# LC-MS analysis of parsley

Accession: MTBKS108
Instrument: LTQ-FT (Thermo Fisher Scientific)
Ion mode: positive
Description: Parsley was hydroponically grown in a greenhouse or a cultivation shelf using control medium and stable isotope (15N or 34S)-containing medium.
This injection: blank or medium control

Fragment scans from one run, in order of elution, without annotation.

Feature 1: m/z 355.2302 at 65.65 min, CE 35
m/z|RelativeIntensity (%)
337.1942|100
331.9710|15
331.2103|18
327.3536|25
326.3859|73
314.6646|4
313.8726|92
313.2627|31
267.1041|7
253.2961|4

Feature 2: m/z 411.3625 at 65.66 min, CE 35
m/z|RelativeIntensity (%)
402.0386|11
394.3102|10
393.4292|100
389.7350|8
383.4738|15
353.4344|7
271.3404|6
229.1601|6
177.1602|5
156.8959|13

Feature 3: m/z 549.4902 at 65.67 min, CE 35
m/z|RelativeIntensity (%)
541.1636|30
531.5434|100
526.2297|60
503.9029|82
501.6815|26
495.4056|27
490.9713|40
478.6686|28
449.7510|33
313.2970|88

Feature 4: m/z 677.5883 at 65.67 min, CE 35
m/z|RelativeIntensity (%)
659.2151|100
647.9780|14
527.8909|17
489.5023|17
422.4306|16
369.3956|21
349.0482|14
310.9716|40
265.0645|20
253.1783|16

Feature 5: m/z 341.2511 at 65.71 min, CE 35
m/z|RelativeIntensity (%)
323.2490|100
305.1831|2
283.2153|3
247.2998|3
161.1115|2
149.0284|2
147.0249|2
134.9555|2
120.9764|3
109.0748|2

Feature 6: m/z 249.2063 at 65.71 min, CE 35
m/z|RelativeIntensity (%)
231.1179|17
221.1844|6
205.0597|4
203.0983|5
175.1032|7
173.0207|100
134.9591|4
116.9988|12
114.9382|37
100.9995|8

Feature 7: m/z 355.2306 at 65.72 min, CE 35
m/z|RelativeIntensity (%)
337.2697|73
331.9151|8
331.2206|9
326.3505|55
313.9935|100
313.2378|26
295.0994|2
267.1813|2
261.1356|2
239.2944|2

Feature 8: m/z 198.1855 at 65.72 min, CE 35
m/z|RelativeIntensity (%)
120.9684|66
114.0096|34
106.9543|68
99.9560|38
96.9437|89
95.0116|43
92.9660|49
82.9584|100
80.9607|38
68.9274|42

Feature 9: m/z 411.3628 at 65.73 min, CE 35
m/z|RelativeIntensity (%)
393.4405|100
383.9439|10
375.3936|6
369.8897|19
365.1842|15
323.2289|9
302.9391|8
197.1397|12
173.0272|11
159.0459|8

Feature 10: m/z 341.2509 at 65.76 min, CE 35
m/z|RelativeIntensity (%)
323.2680|100
305.3558|2
283.1884|2
247.2758|7
163.1237|2
161.0128|1
149.0167|1
146.9503|3
135.0586|4
120.9931|2

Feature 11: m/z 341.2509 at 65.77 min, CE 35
m/z|RelativeIntensity (%)
326.2866|1
325.3793|100
322.1716|1
315.3841|4
307.2177|4
302.1475|2
297.0808|1

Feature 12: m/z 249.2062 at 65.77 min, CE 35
m/z|RelativeIntensity (%)
231.0130|21
207.9263|5
191.1594|2
174.7966|13
173.0357|100
165.1204|2
158.9776|2
126.1552|2
116.9552|18
114.9463|34

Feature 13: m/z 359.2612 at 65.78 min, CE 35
m/z|RelativeIntensity (%)
341.3951|100
323.2872|12
317.9062|8
313.0879|22
254.9537|8
251.1901|9
241.1290|3
176.8933|3
121.1431|4
105.9955|4

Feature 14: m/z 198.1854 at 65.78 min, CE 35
m/z|RelativeIntensity (%)
128.0565|35
121.0394|48
110.9588|32
106.9990|59
96.9377|99
95.0035|41
92.9012|36
82.9604|100
80.9474|39
68.9278|68

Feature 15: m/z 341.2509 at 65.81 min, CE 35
m/z|RelativeIntensity (%)
323.2552|100
299.6877|2
283.2109|2
247.1580|6
245.2768|3
175.0426|2
172.9366|2
161.0924|2
135.0053|3
120.9566|3

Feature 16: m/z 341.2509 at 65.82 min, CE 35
m/z|RelativeIntensity (%)
325.8864|1
325.2759|100
307.3698|3
297.2933|1
240.2964|4

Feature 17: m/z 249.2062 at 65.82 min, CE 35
m/z|RelativeIntensity (%)
239.9814|2
231.0947|13
221.1592|3
212.9984|3
208.0444|4
175.0043|13
173.0101|100
135.1798|2
116.8506|11
114.8969|30

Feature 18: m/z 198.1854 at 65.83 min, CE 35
m/z|RelativeIntensity (%)
180.0007|41
120.9472|60
113.9808|41
106.9983|60
97.0313|85
94.9294|52
92.9418|48
82.9465|100
80.9415|82
68.9528|55

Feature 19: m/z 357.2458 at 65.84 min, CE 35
m/z|RelativeIntensity (%)
345.9416|4
341.3607|100
340.3871|74
323.2318|14
317.9810|6
315.3731|4
313.1931|5
305.2646|4
303.3636|3
265.2725|7

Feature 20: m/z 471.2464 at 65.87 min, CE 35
m/z|RelativeIntensity (%)
453.4696|8
447.8952|36
430.3151|100
425.2865|8
384.1947|11
355.2257|6
220.0835|6
218.0156|79
194.8876|6
177.0916|10

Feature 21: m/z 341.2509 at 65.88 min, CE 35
m/z|RelativeIntensity (%)
325.2914|100
324.3044|12
315.3501|3
307.2828|3
301.8733|1
299.1442|1

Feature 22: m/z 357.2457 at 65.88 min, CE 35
m/z|RelativeIntensity (%)
349.9963|39
338.2956|28
323.3064|100
318.1340|18
315.3519|20
313.1156|74
296.3268|44
286.2613|18
265.1468|39
251.1301|41

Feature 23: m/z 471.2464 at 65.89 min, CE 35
m/z|RelativeIntensity (%)
454.5354|15
453.3106|12
447.4703|11
436.4161|14
431.2706|100
430.1055|12
367.0933|11
315.2474|10
281.2463|10
218.0429|35

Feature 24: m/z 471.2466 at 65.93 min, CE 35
m/z|RelativeIntensity (%)
453.1870|5
452.4770|9
448.1933|9
447.4096|20
430.0630|100
425.1483|5
396.4089|4
384.2115|11
217.9725|42
176.9135|9

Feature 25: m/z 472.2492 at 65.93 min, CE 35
m/z|RelativeIntensity (%)
454.5045|16
453.8794|33
448.8040|11
443.3980|7
431.1720|100
430.3375|32
426.0701|8
415.3211|18
219.1043|15
218.0795|15

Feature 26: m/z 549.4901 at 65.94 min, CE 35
m/z|RelativeIntensity (%)
531.5561|92
530.8350|100
521.4011|49
513.4363|23
507.6945|16
503.8572|26
491.3039|23
447.0623|18
422.1935|16
313.2957|80

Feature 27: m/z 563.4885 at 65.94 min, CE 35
m/z|RelativeIntensity (%)
548.4628|23
545.2195|100
519.1439|30
516.9302|33
456.0877|30
313.0685|62
311.0253|43
269.0795|31
263.1723|24
254.8095|76

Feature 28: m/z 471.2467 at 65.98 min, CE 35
m/z|RelativeIntensity (%)
455.8224|5
453.2182|14
448.1356|16
447.4734|12
430.2112|100
429.3775|5
425.3374|3
278.9900|4
217.8570|36
176.9070|7

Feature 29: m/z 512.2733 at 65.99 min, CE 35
m/z|RelativeIntensity (%)
503.1790|50
495.4757|40
494.3542|100
484.5046|30
475.0716|33
466.0931|37
457.7496|36
399.3557|30
394.3480|30
272.7306|37

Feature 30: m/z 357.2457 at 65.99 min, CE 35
m/z|RelativeIntensity (%)
344.9327|2
339.3001|100
338.6664|16
320.8136|2
315.8391|9
315.1420|4
311.3667|4
297.2296|2
269.2064|4
245.0944|6

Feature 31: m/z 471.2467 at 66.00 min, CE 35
m/z|RelativeIntensity (%)
453.3443|24
447.9253|21
441.4057|10
431.1784|100
429.9975|21
426.3291|17
315.0546|11
312.9144|10
289.1634|12
218.0232|24

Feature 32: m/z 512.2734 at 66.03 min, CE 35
m/z|RelativeIntensity (%)
494.3113|91
485.3554|86
476.1013|64
466.1508|73
440.2972|68
430.4828|77
380.1327|100
364.8663|73
345.3037|68
331.1447|60

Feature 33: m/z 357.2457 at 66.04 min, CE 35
m/z|RelativeIntensity (%)
339.3138|100
335.2926|2
333.7061|3
321.2129|7
315.7439|14
311.3203|3
303.2289|1
283.3535|1
260.2708|1
116.8513|1

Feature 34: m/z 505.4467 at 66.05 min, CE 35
m/z|RelativeIntensity (%)
488.3945|93
487.7293|36
487.0332|100
467.1555|35
459.1382|66
406.3980|72
370.8997|33
311.3339|95
255.2791|61
174.8252|32

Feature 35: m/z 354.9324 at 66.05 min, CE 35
m/z|RelativeIntensity (%)
337.3113|61
336.2342|33
331.9034|10
331.0269|66
327.3113|33
326.3725|95
319.2203|6
313.9812|100
313.2393|74
295.1151|12

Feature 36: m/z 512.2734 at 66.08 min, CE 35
m/z|RelativeIntensity (%)
495.3366|45
494.6979|76
493.7120|100
476.1262|28
467.0385|79
464.4279|55
448.6705|34
260.2426|34
225.1155|31
213.1313|38

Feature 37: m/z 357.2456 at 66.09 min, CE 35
m/z|RelativeIntensity (%)
339.3988|100
321.3107|11
315.8576|6
313.7595|1
312.2817|2
311.2904|4
310.2260|4
297.2304|4
286.3208|2
263.3134|2

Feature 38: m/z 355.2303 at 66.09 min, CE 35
m/z|RelativeIntensity (%)
337.3724|76
331.9534|15
331.2005|11
319.3549|2
314.0179|100
313.2498|27
309.3650|3
267.0990|3
243.1522|3
239.2639|2

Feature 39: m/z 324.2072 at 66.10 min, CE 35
m/z|RelativeIntensity (%)
307.2523|14
289.0370|2
283.9095|2
269.2388|52
268.1520|100
265.1307|1
247.2165|2
213.1792|1
212.1595|3

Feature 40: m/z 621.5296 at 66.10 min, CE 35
m/z|RelativeIntensity (%)
611.9871|64
603.0596|100
574.9164|46
539.6572|40
533.3550|48
477.7648|91
370.6928|36
369.1491|46
313.0380|79
255.0341|33

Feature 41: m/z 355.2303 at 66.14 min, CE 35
m/z|RelativeIntensity (%)
337.3785|66
336.7293|17
332.0956|8
331.3435|14
327.3318|19
326.3917|55
319.3729|4
313.7850|100
309.2943|3
267.0617|3

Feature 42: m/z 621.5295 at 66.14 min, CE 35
m/z|RelativeIntensity (%)
598.0342|27
593.3730|18
517.9789|17
513.8816|17
494.7433|19
442.1863|13
371.3923|21
313.9703|19
313.2393|100
255.0186|13

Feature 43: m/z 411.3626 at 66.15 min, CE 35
m/z|RelativeIntensity (%)
394.2859|10
393.2715|100
390.4716|9
383.3308|8
370.2291|6
353.2452|8
311.2171|6
157.1634|7
132.9714|5
131.0134|9

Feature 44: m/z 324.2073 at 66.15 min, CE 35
m/z|RelativeIntensity (%)
307.3401|7
306.7382|3
269.1682|39
268.1356|100
213.1482|1
212.0303|4

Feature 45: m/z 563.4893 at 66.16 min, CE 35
m/z|RelativeIntensity (%)
546.2167|100
545.1626|70
543.1301|38
535.4839|40
520.1838|36
503.2626|56
459.5396|38
324.2658|46
322.1302|34
313.2021|96

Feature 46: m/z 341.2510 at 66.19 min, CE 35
m/z|RelativeIntensity (%)
323.2556|100
312.3475|4
299.3720|3
247.2479|5
217.2544|1
173.1049|1
149.1808|2
146.9877|2
135.0992|4
121.0355|2

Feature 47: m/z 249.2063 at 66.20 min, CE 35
m/z|RelativeIntensity (%)
245.8005|6
231.2092|17
213.1319|5
203.1338|4
191.0000|4
175.1443|8
173.0242|100
116.9465|15
114.8932|38
100.9632|8

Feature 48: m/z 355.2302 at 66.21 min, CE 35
m/z|RelativeIntensity (%)
337.2790|91
331.6570|9
331.0434|12
327.2787|28
326.3689|50
319.2576|3
313.7747|100
301.1671|3
295.3404|3
243.2378|3

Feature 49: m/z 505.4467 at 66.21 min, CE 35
m/z|RelativeIntensity (%)
495.7614|11
488.5468|16
487.3398|100
480.7863|11
464.3739|12
417.2470|24
415.1283|15
371.0059|14
337.1115|12
254.8419|27

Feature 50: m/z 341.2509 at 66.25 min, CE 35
m/z|RelativeIntensity (%)
323.3351|100
312.3757|3
305.2595|3
299.3226|2
283.2061|2
231.0578|2
149.0771|3
135.0493|5
121.0870|4
108.9909|2

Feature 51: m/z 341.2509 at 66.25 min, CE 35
m/z|RelativeIntensity (%)
325.2790|100
307.2485|4
301.8303|2
296.2984|1

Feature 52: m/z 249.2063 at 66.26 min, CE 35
m/z|RelativeIntensity (%)
231.0499|23
225.8347|4
208.0443|6
206.8494|6
174.8131|16
173.0659|100
150.9601|4
116.9719|12
114.8907|33
100.9918|5

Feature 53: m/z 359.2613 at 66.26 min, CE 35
m/z|RelativeIntensity (%)
350.2058|8
341.3520|100
340.6628|77
335.7988|4
333.0118|4
323.3050|12
318.1324|5
313.2349|14
286.7368|4
165.1030|4

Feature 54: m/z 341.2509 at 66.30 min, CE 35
m/z|RelativeIntensity (%)
323.3007|100
305.2416|4
295.2546|2
247.1835|5
175.0139|3
161.0040|3
149.0158|3
135.0850|3
120.9767|2
109.0874|3

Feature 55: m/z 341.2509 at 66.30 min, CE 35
m/z|RelativeIntensity (%)
326.2968|1
325.3601|100
315.3079|3
314.3775|13
311.1884|1
307.3774|3
302.0982|3
247.2600|1
123.0189|1

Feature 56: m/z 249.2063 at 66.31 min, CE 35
m/z|RelativeIntensity (%)
231.0874|24
213.1664|4
207.8783|6
193.0797|5
189.0929|3
175.1568|10
172.9352|100
116.9610|13
114.9759|32
101.0462|5

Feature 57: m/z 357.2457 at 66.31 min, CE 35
m/z|RelativeIntensity (%)
341.3531|100
323.2703|15
318.2111|7
314.9924|9
313.1645|9
301.2124|4
297.2779|4
276.0739|6
268.2399|4
251.1830|8

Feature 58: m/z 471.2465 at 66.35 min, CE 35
m/z|RelativeIntensity (%)
453.4758|9
452.6774|7
448.0407|14
447.4355|29
433.1797|3
430.2268|100
427.1422|5
420.1923|3
218.0061|67
176.9607|6

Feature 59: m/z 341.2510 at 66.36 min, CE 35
m/z|RelativeIntensity (%)
325.2424|100
307.2742|4
302.0244|1
247.2938|1
137.0856|1

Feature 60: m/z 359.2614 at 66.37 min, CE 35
m/z|RelativeIntensity (%)
349.7238|5
341.2826|100
323.2430|17
315.0738|6
314.2711|5
313.1795|13
297.3161|8
296.3456|10
265.1616|9
251.2002|9

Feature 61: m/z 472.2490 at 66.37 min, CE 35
m/z|RelativeIntensity (%)
455.4453|10
454.2062|31
453.3702|23
448.7698|39
431.1867|100
430.1090|52
385.1776|12
277.1758|11
218.0558|21
176.8005|11

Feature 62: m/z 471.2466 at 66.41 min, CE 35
m/z|RelativeIntensity (%)
462.1835|7
453.3893|8
451.9021|3
447.7362|18
446.7848|9
430.1270|100
299.8757|5
247.2188|4
218.0053|47
176.9897|7

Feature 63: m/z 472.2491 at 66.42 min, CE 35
m/z|RelativeIntensity (%)
454.4807|66
453.8375|17
431.3347|100
429.2941|13
428.6547|13
425.8679|28
409.7486|15
401.3444|15
219.1196|20
217.8799|32

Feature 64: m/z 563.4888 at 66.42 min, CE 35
m/z|RelativeIntensity (%)
545.3214|100
543.5933|31
533.0120|24
528.3732|31
523.6719|27
517.1682|23
412.6848|19
325.2443|29
313.0502|81
309.2267|21

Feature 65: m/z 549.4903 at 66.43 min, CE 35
m/z|RelativeIntensity (%)
531.6769|93
531.0378|94
528.4749|76
527.0612|66
504.5172|44
503.1567|77
488.8029|40
407.3419|59
313.2164|100
310.7529|49

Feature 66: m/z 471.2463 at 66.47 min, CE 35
m/z|RelativeIntensity (%)
453.3708|6
448.0057|13
447.2004|7
430.1824|100
425.2736|8
411.4850|5
410.4765|3
384.3709|5
218.0309|53
176.9994|11

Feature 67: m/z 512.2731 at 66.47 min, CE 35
m/z|RelativeIntensity (%)
503.9997|15
495.1706|21
494.4420|100
493.3898|39
489.3587|21
477.2025|18
416.2183|13
413.9344|16
322.1158|16
282.7805|13

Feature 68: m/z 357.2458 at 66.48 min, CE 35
m/z|RelativeIntensity (%)
341.3462|1
339.3941|100
328.9531|2
321.2207|7
315.7934|17
314.2809|2
303.2601|1
301.0086|3
245.3105|3
227.8401|3

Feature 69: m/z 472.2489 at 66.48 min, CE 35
m/z|RelativeIntensity (%)
448.3923|32
446.7498|9
435.2112|12
431.1755|100
430.3097|57
384.2448|16
374.8166|11
311.3262|8
218.9461|16
217.9482|51

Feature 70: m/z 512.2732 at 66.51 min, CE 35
m/z|RelativeIntensity (%)
504.9702|51
495.2415|82
494.3411|50
491.9952|87
453.1300|51
449.9925|57
386.7297|100
385.0941|57
364.3875|46
332.8915|47

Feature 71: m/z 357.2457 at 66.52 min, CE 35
m/z|RelativeIntensity (%)
347.8077|2
340.2698|2
339.3012|100
336.0275|3
327.2040|2
321.2931|6
315.8332|15
314.7187|8
285.1147|2
279.2563|1

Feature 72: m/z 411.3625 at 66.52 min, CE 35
m/z|RelativeIntensity (%)
383.3961|59
369.6787|56
286.2063|33
277.2635|39
219.1315|33
197.1016|43
173.1915|58
163.1315|63
159.0963|42
157.0894|100

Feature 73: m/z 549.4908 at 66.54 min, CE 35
m/z|RelativeIntensity (%)
532.5054|46
531.3607|100
508.8432|86
503.3383|70
489.4094|36
443.0622|40
434.3406|28
337.2795|28
313.2243|72
311.2663|70

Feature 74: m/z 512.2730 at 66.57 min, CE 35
m/z|RelativeIntensity (%)
494.4028|100
493.4180|59
480.9371|41
443.1465|41
435.3834|32
424.0992|55
379.1562|64
353.3123|45
249.0339|41

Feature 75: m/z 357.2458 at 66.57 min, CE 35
m/z|RelativeIntensity (%)
339.3015|100
338.6939|21
333.1503|2
321.3024|6
315.8781|8
263.3236|3
252.8925|1
245.2647|2
121.0494|1

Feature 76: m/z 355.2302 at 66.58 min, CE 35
m/z|RelativeIntensity (%)
337.2655|100
333.8579|3
331.7810|16
331.0614|9
327.3932|27
319.3623|5
314.0525|91
313.3505|58
295.2449|4
267.1974|2

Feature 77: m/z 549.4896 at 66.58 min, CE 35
m/z|RelativeIntensity (%)
532.6025|52
531.5574|100
530.7658|60
503.5483|31
489.3389|47
379.2103|47
346.2401|31
313.2094|37
311.3310|65
309.3834|40

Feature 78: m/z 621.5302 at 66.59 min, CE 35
m/z|RelativeIntensity (%)
603.6885|86
603.0819|100
585.1566|29
577.6946|24
524.8884|60
523.6406|45
451.6676|24
429.0123|32
313.3171|43
233.0066|38

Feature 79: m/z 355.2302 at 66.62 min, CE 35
m/z|RelativeIntensity (%)
337.3374|99
336.6629|13
331.7487|15
331.1453|25
327.3364|23
326.3999|67
319.2201|8
314.0537|100
313.3252|33
309.3220|3

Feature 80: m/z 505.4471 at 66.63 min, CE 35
m/z|RelativeIntensity (%)
488.4872|10
487.2874|100
469.4247|33
460.5228|10
459.0314|13
371.3923|38
313.1707|18
257.2496|25
255.2247|37
233.1422|20

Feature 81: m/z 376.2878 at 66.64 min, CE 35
m/z|RelativeIntensity (%)
360.9066|20
359.9564|23
359.0167|50
358.2895|100
357.6654|23
344.9553|18
341.1921|67
334.9066|77
308.8426|20
254.9356|18

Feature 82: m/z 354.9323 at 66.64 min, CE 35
m/z|RelativeIntensity (%)
337.3575|52
336.2706|24
331.9489|13
331.0982|54
327.4016|18
319.3882|5
313.9039|70
313.2046|100
295.3104|6
267.0972|5

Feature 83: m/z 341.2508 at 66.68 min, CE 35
m/z|RelativeIntensity (%)
323.3797|100
322.7750|7
247.2816|6
160.9537|3
157.0061|2
149.0601|2
146.9535|2
135.0678|4
121.0106|3
108.9868|2

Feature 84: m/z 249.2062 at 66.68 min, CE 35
m/z|RelativeIntensity (%)
231.1188|23
221.0729|3
208.0016|4
203.1326|4
189.1540|5
175.0459|6
172.9716|100
117.0064|7
114.9546|24
100.8737|4

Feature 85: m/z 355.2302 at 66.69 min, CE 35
m/z|RelativeIntensity (%)
337.3827|67
331.8848|14
331.0905|12
326.3944|57
313.7639|100
308.6638|3
296.7202|2
267.0049|5
221.0675|2
219.2166|2

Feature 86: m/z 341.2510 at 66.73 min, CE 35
m/z|RelativeIntensity (%)
323.2791|100
313.2978|2
305.1902|4
299.9765|2
283.2239|2
247.1852|6
149.0737|3
134.9925|5
121.0015|3
109.1133|3

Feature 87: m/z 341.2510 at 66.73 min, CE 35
m/z|RelativeIntensity (%)
333.7216|1
325.2905|100
307.2321|3
301.9963|2

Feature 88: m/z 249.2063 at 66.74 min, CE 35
m/z|RelativeIntensity (%)
240.1275|4
231.0813|17
227.9220|8
207.2114|5
191.0383|3
175.0374|12
173.0342|100
117.0632|6
114.8424|35
100.8889|5

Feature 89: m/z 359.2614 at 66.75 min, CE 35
m/z|RelativeIntensity (%)
341.2652|100
317.7517|14
312.9382|9
303.1059|3
291.1149|4
276.1730|4
259.2130|3
254.8036|3
251.2805|8
229.2019|2

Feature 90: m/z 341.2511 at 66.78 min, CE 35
m/z|RelativeIntensity (%)
323.2781|100
305.3314|4
279.2139|2
247.1877|5
189.1265|2
161.1092|3
149.1145|2
146.9296|3
134.9827|3
120.9723|5

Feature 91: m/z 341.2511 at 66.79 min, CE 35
m/z|RelativeIntensity (%)
325.2994|100
307.2248|4
302.0448|1
301.2826|1
247.2861|1

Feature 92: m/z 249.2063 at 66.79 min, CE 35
m/z|RelativeIntensity (%)
231.1934|25
221.0172|3
208.2005|2
192.9784|4
189.2388|3
175.0470|5
172.9935|100
117.0286|11
114.8961|28
100.9055|9

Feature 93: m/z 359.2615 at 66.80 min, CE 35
m/z|RelativeIntensity (%)
346.2785|4
341.3998|100
340.6528|99
330.2430|7
317.7718|5
315.6673|5
313.3806|6
296.3619|5
283.1398|5
275.8044|5

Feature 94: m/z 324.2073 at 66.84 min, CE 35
m/z|RelativeIntensity (%)
268.1463|100
212.1149|3

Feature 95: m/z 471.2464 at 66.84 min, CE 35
m/z|RelativeIntensity (%)
462.8823|4
453.0484|8
447.7349|20
446.9031|6
430.1617|100
387.8456|7
265.0767|6
258.2054|4
217.9776|43
176.8560|14

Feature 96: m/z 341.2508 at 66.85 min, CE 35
m/z|RelativeIntensity (%)
325.3752|100
315.3717|4
307.2696|4
302.0832|1
297.3141|1

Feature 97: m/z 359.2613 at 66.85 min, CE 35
m/z|RelativeIntensity (%)
336.2247|40
323.2653|100
317.9553|71
315.2396|27
314.2701|39
313.0809|83
297.6893|52
276.0581|60
265.1246|35
242.7896|42

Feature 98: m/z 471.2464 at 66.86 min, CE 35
m/z|RelativeIntensity (%)
454.4254|63
453.4482|42
448.1560|22
447.4979|17
431.0135|100
430.1333|46
429.3324|21
426.7734|21
413.3310|37
218.0394|38

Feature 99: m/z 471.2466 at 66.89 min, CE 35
m/z|RelativeIntensity (%)
453.4268|10
447.9257|21
447.0467|14
430.2096|100
429.4793|7
301.0390|3
284.8876|4
247.7669|5
217.9813|50
176.9654|10

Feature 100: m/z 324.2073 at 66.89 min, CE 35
m/z|RelativeIntensity (%)
268.1240|100
212.1230|3

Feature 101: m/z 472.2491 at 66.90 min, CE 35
m/z|RelativeIntensity (%)
454.2083|14
449.0065|38
448.0532|8
431.1225|100
430.2390|26
428.8008|12
426.0007|15
354.4030|8
255.8382|7
217.7696|14

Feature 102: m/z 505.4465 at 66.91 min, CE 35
m/z|RelativeIntensity (%)
488.3301|19
487.3972|100
477.1018|22
464.1880|42
459.4716|26
388.4193|18
313.3281|79
311.2718|26
255.3172|29
232.8998|36

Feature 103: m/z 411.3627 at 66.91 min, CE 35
m/z|RelativeIntensity (%)
401.8654|14
393.3492|100
388.0281|16
286.9120|12
285.2450|17
271.1900|16
199.0128|10
157.0662|18
142.9119|16
122.9861|11

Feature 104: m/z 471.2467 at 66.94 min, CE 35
m/z|RelativeIntensity (%)
465.5673|2
453.3195|7
447.5349|11
430.1524|100
372.7089|3
311.2006|3
289.0620|2
272.2531|2
261.9283|4
218.0059|35

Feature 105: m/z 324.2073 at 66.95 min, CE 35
m/z|RelativeIntensity (%)
268.1253|100
212.1014|3

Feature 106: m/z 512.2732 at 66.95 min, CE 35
m/z|RelativeIntensity (%)
502.9079|57
500.2581|100
495.1154|81
480.1700|48
451.7507|44
447.4140|70
408.2731|56
351.2626|56
343.3066|48
330.9217|44

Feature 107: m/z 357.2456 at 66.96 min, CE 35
m/z|RelativeIntensity (%)
339.3811|100
329.1489|1
321.3333|6
316.2554|1
303.1384|1
296.3057|2
285.2459|1
269.2190|1
257.3095|1
149.0516|1

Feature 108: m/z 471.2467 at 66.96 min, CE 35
m/z|RelativeIntensity (%)
454.5447|20
450.8156|12
448.7758|21
447.9293|20
431.1074|100
430.4583|45
385.2743|10
340.2539|11
218.9861|18
217.8629|13

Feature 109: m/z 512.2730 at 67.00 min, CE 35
m/z|RelativeIntensity (%)
495.1489|48
489.5474|42
476.2763|50
470.9380|100
468.8777|25
451.8014|17
449.5414|17
368.4088|46
361.2999|21
338.0599|40

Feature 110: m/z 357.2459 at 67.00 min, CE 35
m/z|RelativeIntensity (%)
340.2249|3
339.2877|100
328.3498|2
321.3223|6
316.0405|11
313.2530|3
268.9599|2
263.3193|2
199.0639|2
119.0399|2

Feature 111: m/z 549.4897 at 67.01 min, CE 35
m/z|RelativeIntensity (%)
540.0481|14
531.2103|100
521.1671|11
503.2857|41
490.2571|11
427.1994|12
413.2934|12
371.0415|16
309.3187|29
277.1180|17

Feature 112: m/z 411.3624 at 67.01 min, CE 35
m/z|RelativeIntensity (%)
394.3294|11
393.4218|100
383.4259|15
369.7978|16
355.4030|14
287.2521|8
201.2416|8
196.0004|8
158.9506|10
135.0392|9

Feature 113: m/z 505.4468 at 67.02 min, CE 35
m/z|RelativeIntensity (%)
489.3419|22
487.4680|100
486.6746|16
485.3464|22
477.3175|40
470.9001|16
447.2481|27
371.0400|16
368.2342|17
313.1096|23

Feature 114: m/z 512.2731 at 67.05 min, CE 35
m/z|RelativeIntensity (%)
496.3615|44
494.1907|100
492.2717|50
470.8971|81
456.4347|41
455.3609|56
414.3982|63
297.1970|75
291.0968|47
187.2309|38

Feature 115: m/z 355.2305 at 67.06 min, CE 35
m/z|RelativeIntensity (%)
346.1752|4
337.2216|88
334.3554|4
331.8837|16
331.0730|14
326.3570|73
313.9866|100
313.2715|38
267.2005|7
188.9162|3

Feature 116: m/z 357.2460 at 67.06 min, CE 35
m/z|RelativeIntensity (%)
339.3408|100
333.6724|3
327.8633|2
321.2749|18
315.8015|17
297.2464|4
263.1980|2
257.2154|2
255.2863|2
120.9877|2

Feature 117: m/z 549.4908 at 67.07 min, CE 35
m/z|RelativeIntensity (%)
540.3412|51
538.0735|18
531.2088|100
504.3742|20
501.5488|22
475.4943|19
411.2705|31
370.9915|22
312.8453|27
237.1552|22

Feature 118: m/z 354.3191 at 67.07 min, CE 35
m/z|RelativeIntensity (%)
338.9360|1
336.3389|30
331.1600|33
326.9624|1
326.3558|100
313.2598|68
295.2260|3
294.1895|2
266.9976|1
129.1065|2
